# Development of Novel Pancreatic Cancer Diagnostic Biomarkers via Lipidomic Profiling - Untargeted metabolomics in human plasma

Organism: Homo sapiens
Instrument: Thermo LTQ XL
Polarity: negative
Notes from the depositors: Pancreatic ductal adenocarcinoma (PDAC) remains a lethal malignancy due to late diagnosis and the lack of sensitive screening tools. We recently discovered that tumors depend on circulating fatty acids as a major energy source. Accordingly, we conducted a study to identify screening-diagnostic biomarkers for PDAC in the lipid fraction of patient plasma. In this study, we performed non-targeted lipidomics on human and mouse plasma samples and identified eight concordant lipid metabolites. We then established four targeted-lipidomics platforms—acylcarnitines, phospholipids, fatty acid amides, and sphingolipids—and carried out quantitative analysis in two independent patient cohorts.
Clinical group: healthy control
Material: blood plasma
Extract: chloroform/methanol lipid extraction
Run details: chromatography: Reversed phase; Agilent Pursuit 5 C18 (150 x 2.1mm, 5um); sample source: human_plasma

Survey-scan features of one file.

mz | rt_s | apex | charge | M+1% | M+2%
169.0 | 6 | 5.2e4 | - | - | -
91.0 | 12 | 9.4e5 | - | - | -
169.0 | 14 | 4.9e4 | - | - | -
91.0 | 23 | 6.8e5 | - | - | -
91.0 | 31 | 1.0e6 | - | - | -
89.0 | 32 | 8.4e4 | - | - | -
91.0 | 44 | 7.7e5 | - | - | -
384.9 | 44 | 8.5e4 | - | - | -
89.0 | 49 | 7.0e4 | - | - | -
169.0 | 49 | 5.3e4 | - | - | -
384.9 | 59 | 5.8e4 | - | - | -
173.1 | 61 | 6.7e4 | - | - | -
160.8 | 64 | 6.9e5 | - | - | -
162.8 | 64 | 6.6e5 | - | - | -
150.9 | 65 | 1.1e6 | - | - | -
154.9 | 65 | 3.6e5 | - | - | -
215.0 | 66 | 4.4e6 | 1 | 6 | -
94.9 | 66 | 1.4e6 | - | - | -
217.0 | 66 | 1.4e6 | - | - | -
92.9 | 66 | 1.3e6 | - | - | -
152.9 | 66 | 1.1e6 | - | - | -
268.8 | 66 | 8.4e5 | - | - | -
210.8 | 66 | 6.5e5 | - | - | -
266.8 | 66 | 5.4e5 | - | - | -
208.8 | 66 | 5.1e5 | - | - | -
270.8 | 66 | 4.9e5 | - | - | -
212.8 | 66 | 3.4e5 | - | - | -
269.0 | 67 | 3.5e5 | - | - | -
91.0 | 68 | 7.2e5 | - | - | -
218.9 | 69 | 3.1e5 | - | - | -
220.9 | 69 | 2.8e5 | - | - | -
230.9 | 71 | 2.6e5 | - | - | -
179.1 | 72 | 1.4e6 | - | - | -
225.1 | 72 | 1.2e6 | - | - | -
170.9 | 72 | 5.0e5 | - | - | -
228.9 | 72 | 4.0e5 | - | - | -
296.9 | 72 | 2.2e5 | - | - | -
199.0 | 73 | 2.3e5 | - | - | -
103.0 | 73 | 2.0e6 | - | - | -
105.0 | 74 | 7.1e5 | - | - | -
209.1 | 74 | 3.8e5 | - | - | -
129.0 | 75 | 2.3e5 | - | - | -
238.9 | 76 | 5.3e5 | - | - | -
113.0 | 77 | 3.1e6 | - | - | -
181.0 | 77 | 5.4e5 | - | - | -
249.0 | 77 | 4.5e5 | - | - | -
157.0 | 77 | 3.8e5 | - | - | -
306.9 | 77 | 2.3e5 | - | - | -
420.2 | 79 | 4.1e5 | - | - | -
89.0 | 80 | 4.6e5 | - | - | -
147.0 | 80 | 4.5e5 | - | - | -
167.0 | 82 | 1.7e5 | - | - | -
210.8 | 82 | 2.2e5 | - | - | -
150.9 | 83 | 3.8e5 | - | - | -
152.9 | 83 | 3.7e5 | - | - | -
367.2 | 85 | 4.4e5 | - | - | -
129.1 | 85 | 1.8e5 | - | - | -
195.8 | 87 | 4.6e5 | - | - | -
164.8 | 87 | 2.7e5 | - | - | -
199.8 | 87 | 2.5e5 | - | - | -
369.2 | 91 | 2.2e5 | - | - | -
160.8 | 93 | 8.8e5 | - | - | -
162.8 | 93 | 8.5e5 | - | - | -
197.8 | 93 | 5.9e5 | - | - | -
138.0 | 93 | 3.3e5 | - | - | -
397.2 | 93 | 2.1e5 | - | - | -
255.8 | 93 | 1.7e5 | - | - | -
257.8 | 97 | 1.5e5 | - | - | -
219.8 | 99 | 1.2e5 | - | - | -
410.2 | 107 | 4.0e6 | 1 | 22 | 30
420.2 | 107 | 5.9e6 | 1 | 23 | 4
374.2 | 107 | 6.7e5 | 1 | 22 | -
91.0 | 109 | 5.9e5 | - | - | -
239.1 | 112 | 1.6e5 | - | - | -
255.8 | 118 | 1.8e5 | - | - | -
257.8 | 118 | 1.7e5 | - | - | -
219.8 | 118 | 1.3e5 | - | - | -
221.8 | 119 | 8.5e4 | - | - | -
152.9 | 120 | 1.7e5 | - | - | -
164.9 | 124 | 2.0e5 | - | - | -
160.9 | 124 | 1.0e5 | - | - | -
329.2 | 128 | 3.4e5 | - | - | -
361.2 | 128 | 1.1e5 | - | - | -
331.1 | 128 | 1.1e5 | - | - | -
293.2 | 129 | 1.4e6 | 1 | 17 | -
191.1 | 129 | 4.3e5 | - | - | -
351.1 | 129 | 1.6e5 | - | - | -
239.1 | 129 | 7.9e4 | - | - | -
91.0 | 136 | 5.7e5 | - | - | -
170.9 | 136 | 1.8e5 | - | - | -
141.0 | 136 | 1.2e5 | - | - | -
228.9 | 136 | 9.9e4 | - | - | -
160.9 | 136 | 9.9e4 | - | - | -
97.0 | 138 | 7.1e4 | - | - | -
213.0 | 140 | 1.3e5 | - | - | -
232.9 | 141 | 7.9e4 | - | - | -
105.0 | 145 | 2.4e5 | - | - | -
119.9 | 145 | 7.9e4 | - | - | -
166.9 | 145 | 5.1e4 | - | - | -
213.1 | 152 | 6.5e4 | - | - | -
91.0 | 154 | 6.9e5 | - | - | -
175.0 | 154 | 3.5e5 | - | - | -
238.9 | 154 | 1.9e5 | - | - | -
242.9 | 154 | 1.5e5 | - | - | -
306.9 | 154 | 8.3e4 | - | - | -
155.0 | 154 | 8.1e4 | - | - | -
267.1 | 154 | 7.9e4 | - | - | -
169.0 | 154 | 7.5e4 | - | - | -
91.0 | 162 | 3.9e5 | - | - | -
159.0 | 163 | 9.0e4 | - | - | -
265.1 | 163 | 3.4e5 | - | - | -
297.2 | 169 | 2.9e5 | - | - | -
233.2 | 169 | 1.9e5 | - | - | -
130.0 | 169 | 5.5e4 | - | - | -
250.2 | 173 | 6.3e4 | - | - | -
215.2 | 174 | 6.5e4 | - | - | -
113.0 | 176 | 1.8e6 | - | - | -
316.9 | 176 | 7.4e4 | - | - | -
239.2 | 176 | 7.2e4 | - | - | -
130.0 | 176 | 5.6e4 | - | - | -
169.0 | 177 | 5.1e4 | - | - | -
405.2 | 179 | 5.9e4 | - | - | -
239.1 | 181 | 2.5e5 | - | - | -
321.2 | 181 | 6.8e4 | - | - | -
311.2 | 183 | 9.5e5 | 1 | 19 | -
379.2 | 183 | 8.8e4 | - | - | -
317.2 | 186 | 6.5e4 | - | - | -
391.3 | 192 | 5.4e6 | 1 | 25 | 3
427.3 | 192 | 7.3e5 | 1 | 27 | 28
91.0 | 192 | 2.6e5 | - | - | -
459.3 | 193 | 3.9e5 | 1 | 23 | -
449.3 | 193 | 1.7e5 | - | - | -
395.2 | 194 | 1.2e5 | - | - | -
405.2 | 195 | 9.6e4 | - | - | -
295.2 | 197 | 9.9e4 | - | - | -
105.0 | 197 | 8.7e4 | - | - | -
241.2 | 197 | 8.9e4 | - | - | -
250.1 | 200 | 1.5e6 | 1 | 16 | -
325.2 | 200 | 1.2e6 | 1 | 19 | -
293.2 | 200 | 3.2e5 | - | - | -
238.9 | 200 | 1.2e5 | - | - | -
316.9 | 200 | 1.1e5 | - | - | -
170.9 | 200 | 9.9e4 | - | - | -
242.9 | 200 | 9.2e4 | - | - | -
343.2 | 202 | 2.3e5 | - | - | -
317.2 | 204 | 1.1e5 | - | - | -
323.2 | 206 | 6.8e5 | - | - | -
181.0 | 206 | 3.3e5 | - | - | -
249.0 | 206 | 2.7e5 | - | - | -
313.1 | 206 | 2.2e5 | - | - | -
277.2 | 206 | 1.5e5 | - | - | -
339.2 | 209 | 9.7e5 | 1 | 21 | -
407.2 | 209 | 8.7e4 | - | - | -
297.2 | 210 | 1.1e5 | - | - | -
243.2 | 215 | 1.1e5 | - | - | -
257.2 | 215 | 8.5e4 | - | - | -
130.0 | 215 | 5.7e4 | - | - | -
173.1 | 216 | 9.6e4 | - | - | -
169.0 | 216 | 4.3e4 | - | - | -
512.3 | 217 | 1.9e5 | - | - | -
586.3 | 218 | 2.2e5 | 1 | 33 | -
187.1 | 218 | 4.4e4 | - | - | -
319.2 | 221 | 3.3e5 | 1 | 21 | -
321.2 | 223 | 5.6e4 | - | - | -
317.2 | 224 | 7.7e4 | - | - | -
538.3 | 225 | 6.5e5 | 1 | 25 | -
473.3 | 225 | 5.6e5 | 1 | 28 | -
378.2 | 225 | 9.4e4 | - | - | -
269.2 | 225 | 7.1e4 | - | - | -
528.3 | 225 | 5.9e4 | - | - | -
606.3 | 225 | 5.7e4 | - | - | -
243.2 | 226 | 4.4e4 | - | - | -
341.2 | 229 | 1.8e5 | - | - | -
297.2 | 229 | 7.4e4 | - | - | -
249.1 | 230 | 2.7e5 | - | - | -
612.3 | 232 | 2.3e5 | 1 | 34 | -
524.3 | 233 | 2.5e5 | 1 | 28 | -
588.3 | 234 | 4.3e5 | 1 | 30 | -
526.3 | 234 | 7.7e4 | - | - | -
500.3 | 235 | 1.8e5 | - | - | -
295.2 | 235 | 9.0e4 | - | - | -
564.3 | 236 | 1.0e6 | 1 | 30 | -
91.0 | 236 | 1.6e5 | - | - | -
285.2 | 236 | 9.1e4 | - | - | -
554.3 | 236 | 6.5e4 | - | - | -
632.3 | 236 | 6.0e4 | - | - | -
187.1 | 236 | 4.9e4 | - | - | -
145.1 | 236 | 4.6e4 | - | - | -
476.3 | 236 | 1.4e5 | - | - | -
175.0 | 238 | 5.5e4 | - | - | -
169.0 | 238 | 4.0e4 | - | - | -
346.2 | 239 | 7.3e4 | - | - | -
608.3 | 240 | 8.1e4 | - | - | -
379.2 | 241 | 2.3e5 | - | - | -
333.2 | 241 | 7.2e4 | - | - | -
345.2 | 243 | 5.1e4 | - | - | -
257.2 | 243 | 4.4e4 | - | - | -
103.0 | 244 | 7.8e4 | - | - | -
590.3 | 244 | 1.1e5 | - | - | -
530.3 | 246 | 1.1e5 | - | - | -
